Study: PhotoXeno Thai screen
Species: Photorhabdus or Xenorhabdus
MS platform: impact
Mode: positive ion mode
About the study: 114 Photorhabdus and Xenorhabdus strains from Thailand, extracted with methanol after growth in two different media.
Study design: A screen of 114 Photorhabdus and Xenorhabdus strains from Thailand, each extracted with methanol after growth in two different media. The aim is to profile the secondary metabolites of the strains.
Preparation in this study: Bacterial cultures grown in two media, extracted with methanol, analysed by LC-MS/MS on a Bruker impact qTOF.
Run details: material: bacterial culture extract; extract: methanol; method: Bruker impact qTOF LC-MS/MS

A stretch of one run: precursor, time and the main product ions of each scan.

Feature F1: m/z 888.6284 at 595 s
BIG PEAKS (> 30 %):
100.1105; 124.0800; 133.0847; 386.2475; 513.3456
MID-SIZE PEAKS (5–30 %):
102.0665; 117.0898; 146.0929; 156.0995; 177.1129; 224.1642; 387.2498; 514.3508; 640.4463

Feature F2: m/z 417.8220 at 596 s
BIG PEAKS (> 30 %):
100.1106; 297.7325; 361.2821; 409.8169; 410.3155
MID-SIZE PEAKS (5–30 %):
149.0223; 156.1015; 224.1642; 227.1749; 234.1824; 298.2353; 340.2609; 354.2758; 417.8226

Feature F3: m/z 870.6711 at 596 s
BIG PEAKS (> 30 %):
100.1106; 368.2903; 495.3900
MID-SIZE PEAKS (5–30 %):
156.1013; 213.1959; 224.1641; 241.1906; 369.2936; 496.3932; 622.4886
SMALL PEAKS (≤ 5 %):
101.1139; 225.1676; 370.2957; 623.4915

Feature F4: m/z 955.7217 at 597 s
BIG PEAKS (> 30 %):
100.1107; 340.2590; 354.2747; 467.3583
MID-SIZE PEAKS (5–30 %):
210.1490; 213.1595; 224.1639; 227.1752; 341.2621; 355.2782; 468.3612; 481.3739; 594.4578; 595.4612

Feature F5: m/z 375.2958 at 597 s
BIG PEAKS (> 30 %):
100.1107; 248.1997; 368.2897
MID-SIZE PEAKS (5–30 %):
128.1071; 129.0525; 150.0574; 156.1015; 213.1944; 220.1704; 224.1642; 276.7068; 297.0347; 311.7514; 341.6901

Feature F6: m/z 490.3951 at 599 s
BIG PEAKS (> 30 %):
100.1111; 370.2612; 433.8114
MID-SIZE PEAKS (5–30 %):
118.0679; 133.0856; 243.1607; 249.1969; 313.7207; 315.2994; 326.2441; 333.2521; 340.2596; 354.2766; 370.7642

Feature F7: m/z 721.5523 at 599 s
BIG PEAKS (> 30 %):
102.0660; 124.0798; 133.0853; 177.1120
MID-SIZE PEAKS (5–30 %):
99.0789; 115.0736; 117.0899; 144.0763; 146.0927; 155.0990; 157.1218; 166.0896; 188.1022; 221.1372

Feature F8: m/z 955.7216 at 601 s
BIG PEAKS (> 30 %):
100.1108; 340.2592; 354.2751; 453.3431; 467.3588
MID-SIZE PEAKS (5–30 %):
210.1489; 213.1596; 224.1643; 326.2438; 341.2623; 355.2779; 454.3465; 580.4426; 594.4585

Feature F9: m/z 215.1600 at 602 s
BIG PEAKS (> 30 %):
191.0852; 192.0939
MID-SIZE PEAKS (5–30 %):
98.0584; 113.0411; 114.0459; 115.0542; 117.0676; 134.9551; 159.9988; 165.0714; 189.0692; 190.0778; 202.0719; 203.0841

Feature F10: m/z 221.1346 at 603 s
BIG PEAKS (> 30 %):
191.0849; 192.0913
MID-SIZE PEAKS (5–30 %):
134.9568; 189.0709; 190.0763; 193.0954; 202.0777; 203.0900
SMALL PEAKS (≤ 5 %):
103.0530; 152.9514; 154.9468; 162.9447; 191.0152; 191.1148

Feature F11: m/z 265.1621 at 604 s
BIG PEAKS (> 30 %):
98.9822; 191.0857; 192.0945; 220.0886
MID-SIZE PEAKS (5–30 %):
102.9276; 105.0368; 126.0909; 139.9998; 165.0684; 176.9969; 193.0961; 202.0769; 203.0856; 204.0938

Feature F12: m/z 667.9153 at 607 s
BIG PEAKS (> 30 %):
102.0662; 124.0797; 133.0851; 177.1118
MID-SIZE PEAKS (5–30 %):
99.0790; 117.0896; 144.0757; 146.0931; 155.0979; 166.0896; 168.1067; 188.1036; 221.1383; 253.1543

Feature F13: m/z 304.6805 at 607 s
BIG PEAKS (> 30 %):
105.0707; 134.9561; 136.9737; 194.0591
MID-SIZE PEAKS (5–30 %):
118.9247; 136.9552; 148.0179; 163.9535; 170.0395; 192.0952; 198.0916; 203.0872; 245.1211; 296.6945

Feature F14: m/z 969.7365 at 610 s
BIG PEAKS (> 30 %):
100.1108; 354.2748; 481.3741
MID-SIZE PEAKS (5–30 %):
210.1485; 224.1644; 227.1754; 340.2593; 355.2785; 368.2909; 482.3779; 608.4733; 609.4763; 735.5720
SMALL PEAKS (≤ 5 %):
133.0853

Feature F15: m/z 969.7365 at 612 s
BIG PEAKS (> 30 %):
100.1108; 224.1644; 340.2596; 354.2749; 467.3588
MID-SIZE PEAKS (5–30 %):
210.1484; 213.1596; 227.1752; 341.2625; 355.2780; 368.2907; 468.3621; 481.3745; 594.4574

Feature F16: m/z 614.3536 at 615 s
BIG PEAKS (> 30 %):
102.0662; 124.0798; 133.0852; 177.1121; 610.3829
MID-SIZE PEAKS (5–30 %):
99.0791; 115.0744; 117.0900; 144.0761; 146.0931; 155.0990; 166.0896; 168.1072; 611.3848

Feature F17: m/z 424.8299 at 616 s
BIG PEAKS (> 30 %):
100.1102; 150.0589; 156.1012; 224.1648; 234.1817; 297.7326; 361.2815; 423.2001
MID-SIZE PEAKS (5–30 %):
142.0865; 354.2747; 370.2861; 405.3315; 423.2662; 424.8361

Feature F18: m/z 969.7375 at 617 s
BIG PEAKS (> 30 %):
100.1108; 340.2595; 354.2750; 467.3589; 594.4579
MID-SIZE PEAKS (5–30 %):
210.1487; 224.1643; 227.1756; 341.2622; 355.2784; 468.3627; 481.3745; 595.4615; 721.5557

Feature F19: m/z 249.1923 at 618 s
BIG PEAKS (> 30 %):
100.1106
MID-SIZE PEAKS (5–30 %):
101.1129; 105.0669; 115.0531; 139.9864; 161.0574; 170.9170; 190.0791; 191.0850; 192.0910; 202.0763; 203.0844; 219.0803; 220.0870

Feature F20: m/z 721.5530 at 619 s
BIG PEAKS (> 30 %):
102.0663; 124.0796; 133.0852; 146.0932; 177.1122
MID-SIZE PEAKS (5–30 %):
99.0791; 115.0748; 117.0899; 131.0693; 144.0762; 155.0983; 166.0897; 188.1031; 221.1375

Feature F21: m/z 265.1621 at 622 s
BIG PEAKS (> 30 %):
95.0848; 111.0073; 126.0305; 191.0853; 192.0942; 202.0773; 220.0877
MID-SIZE PEAKS (5–30 %):
97.9659; 109.1010; 115.0538; 126.9676; 134.9572; 145.0537; 178.9860

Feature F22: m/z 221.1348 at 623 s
BIG PEAKS (> 30 %):
191.0851; 192.0910
MID-SIZE PEAKS (5–30 %):
105.0316; 115.0540; 120.0807; 132.9378; 134.9539; 152.9502; 158.0475; 162.9463; 165.0692; 189.0696; 190.0769; 204.0944

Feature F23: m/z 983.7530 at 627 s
BIG PEAKS (> 30 %):
100.1108; 354.2748; 481.3740
MID-SIZE PEAKS (5–30 %):
133.0851; 199.1803; 224.1644; 227.1752; 355.2781; 368.2906; 482.3776; 608.4734; 609.4766; 735.5715
SMALL PEAKS (≤ 5 %):
156.1006

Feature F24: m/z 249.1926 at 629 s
BIG PEAKS (> 30 %):
100.1109; 192.0896
MID-SIZE PEAKS (5–30 %):
96.9943; 101.1138; 103.0533; 128.9636; 153.9579; 154.0723; 154.9817; 191.0830; 202.0758; 203.0856; 204.0919; 205.1034

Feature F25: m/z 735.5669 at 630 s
BIG PEAKS (> 30 %):
102.0663; 124.0797; 133.0850; 177.1120
MID-SIZE PEAKS (5–30 %):
99.0790; 115.0743; 117.0899; 144.0761; 146.0929; 155.0986; 166.0903; 168.1065; 188.1033; 221.1385

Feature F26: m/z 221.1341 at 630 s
BIG PEAKS (> 30 %):
191.0853
MID-SIZE PEAKS (5–30 %):
105.0695; 115.0531; 128.9612; 129.0714; 131.0497; 134.9548; 181.0497; 189.0703; 190.0775; 192.0917; 193.0953; 195.0642; 202.0786

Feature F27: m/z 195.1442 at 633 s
BIG PEAKS (> 30 %):
98.0584; 124.1107; 135.0435; 152.1079; 154.0739; 191.0840; 192.0917
MID-SIZE PEAKS (5–30 %):
102.9130; 112.0272; 117.9327; 122.1045; 164.1051; 167.0862; 190.0746

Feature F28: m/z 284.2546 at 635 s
BIG PEAKS (> 30 %):
191.0850; 192.0926; 203.0856; 220.0881
MID-SIZE PEAKS (5–30 %):
95.0838; 115.0539; 155.0597; 190.0784; 193.0965; 202.0774; 204.0919; 205.1002; 219.0796; 221.0925

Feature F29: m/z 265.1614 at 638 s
BIG PEAKS (> 30 %):
136.9303; 153.9550; 191.0853; 192.0932; 203.0873; 219.0796; 220.0871; 221.0898
MID-SIZE PEAKS (5–30 %):
106.9255; 118.0740; 121.0950; 178.0747; 202.0793; 235.1119

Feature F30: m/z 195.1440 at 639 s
BIG PEAKS (> 30 %):
98.0590; 100.0735; 135.0435; 191.0849; 192.0926
MID-SIZE PEAKS (5–30 %):
96.9605; 107.0093; 107.0461; 115.0507; 117.0682; 124.1113; 153.0613; 154.0734; 189.0702

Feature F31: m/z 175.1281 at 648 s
BIG PEAKS (> 30 %):
117.0692; 128.0602
MID-SIZE PEAKS (5–30 %):
96.0530; 99.9243; 100.1131; 100.9343; 101.0042; 101.0391; 114.0330; 115.0532; 127.0515; 134.9546; 152.0651; 170.0989

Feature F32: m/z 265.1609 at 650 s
BIG PEAKS (> 30 %):
191.0863; 192.0933; 202.0749; 204.0905; 219.0795
MID-SIZE PEAKS (5–30 %):
97.9679; 105.0437; 125.9718; 126.9652; 128.9753; 152.9819; 164.1158; 220.0916; 248.0936

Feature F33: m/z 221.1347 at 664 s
BIG PEAKS (> 30 %):
191.0841; 192.0906
MID-SIZE PEAKS (5–30 %):
105.9650; 106.9591; 128.9372; 130.9467; 133.9199; 150.9802; 165.0713; 189.0725; 190.0772; 191.1060; 202.0766; 205.0887

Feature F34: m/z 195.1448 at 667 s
BIG PEAKS (> 30 %):
98.0593; 107.0473; 112.0245; 124.1111; 134.0752; 135.0410; 136.1001; 152.0603; 154.0714; 191.0859
MID-SIZE PEAKS (5–30 %):
99.0672; 122.0594; 149.1109; 165.0770

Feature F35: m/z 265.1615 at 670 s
BIG PEAKS (> 30 %):
191.0868; 226.2516
MID-SIZE PEAKS (5–30 %):
97.0992; 104.9068; 120.9421; 156.8918; 166.9930; 176.9496; 178.1057; 179.0625; 192.0909; 192.1351; 195.0293; 218.0697

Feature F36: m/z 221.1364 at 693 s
BIG PEAKS (> 30 %):
191.0858; 192.0904
MID-SIZE PEAKS (5–30 %):
96.1339; 115.0537; 122.0860; 126.9680; 126.9807; 127.0541; 132.9339; 141.0250; 149.0428; 189.0703; 190.0751; 203.0888

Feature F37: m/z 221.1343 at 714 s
BIG PEAKS (> 30 %):
162.9475; 191.0854; 192.0896
MID-SIZE PEAKS (5–30 %):
96.9359; 110.9162; 126.0483; 130.0640; 149.0451; 152.0664; 165.0725; 189.0694; 190.0764; 196.0742; 203.0901
